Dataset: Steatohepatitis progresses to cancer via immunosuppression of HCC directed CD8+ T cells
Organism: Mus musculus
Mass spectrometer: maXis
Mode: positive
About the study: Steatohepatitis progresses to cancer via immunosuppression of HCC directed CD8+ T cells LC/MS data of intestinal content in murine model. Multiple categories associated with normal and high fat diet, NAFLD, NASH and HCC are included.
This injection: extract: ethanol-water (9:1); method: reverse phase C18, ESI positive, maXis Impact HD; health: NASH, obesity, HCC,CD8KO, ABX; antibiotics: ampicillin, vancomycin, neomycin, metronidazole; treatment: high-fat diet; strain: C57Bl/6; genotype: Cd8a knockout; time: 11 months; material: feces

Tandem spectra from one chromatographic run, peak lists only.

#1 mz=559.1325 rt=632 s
very strong (60-100%) at m/z 559.129.
medium (5-25%) at m/z 178.123 298.099 302.060 309.206 326.166 373.250 387.224 432.209 495.099.
weak (0-5%) at m/z 254.079 310.091 348.993 545.492.

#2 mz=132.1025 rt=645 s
very strong (60-100%) at m/z 86.096 132.101.

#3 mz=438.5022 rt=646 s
very strong (60-100%) at m/z 438.502.
medium (5-25%) at m/z 136.079 187.107 209.980 214.260 215.257 238.106 275.324 283.913 319.239 353.170 420.185 436.306 436.938.

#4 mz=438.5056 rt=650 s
very strong (60-100%) at m/z 438.504.
weak (0-5%) at m/z 131.097 186.225 221.157 239.141 242.064 249.197 279.695 315.109 317.120 323.147 370.072 401.113 436.215.

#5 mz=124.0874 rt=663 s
very strong (60-100%) at m/z 124.088.
strong (25-60%) at m/z 124.041.
medium (5-25%) at m/z 123.055 123.090.

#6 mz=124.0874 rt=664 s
very strong (60-100%) at m/z 124.087.
medium (5-25%) at m/z 123.056 124.038.
weak (0-5%) at m/z 123.085.

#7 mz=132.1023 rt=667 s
very strong (60-100%) at m/z 86.096 132.102.

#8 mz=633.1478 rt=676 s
very strong (60-100%) at m/z 633.149.
medium (5-25%) at m/z 371.103 373.097.
weak (0-5%) at m/z 225.041 225.067 281.052 287.015 299.066 301.062 316.075 336.977 356.064 357.067 372.107.

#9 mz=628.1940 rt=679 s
very strong (60-100%) at m/z 371.101.
strong (25-60%) at m/z 223.066 225.045 285.011 299.062 355.068 372.105 373.096 445.124.
medium (5-25%) at m/z 224.061 281.051 356.073 359.027 446.123.

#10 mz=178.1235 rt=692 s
very strong (60-100%) at m/z 178.126.
medium (5-25%) at m/z 119.046 125.083 126.970 160.000.

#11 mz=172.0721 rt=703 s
very strong (60-100%) at m/z 172.069.
strong (25-60%) at m/z 130.064.
medium (5-25%) at m/z 156.050.

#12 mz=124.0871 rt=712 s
very strong (60-100%) at m/z 124.088.
weak (0-5%) at m/z 107.059.
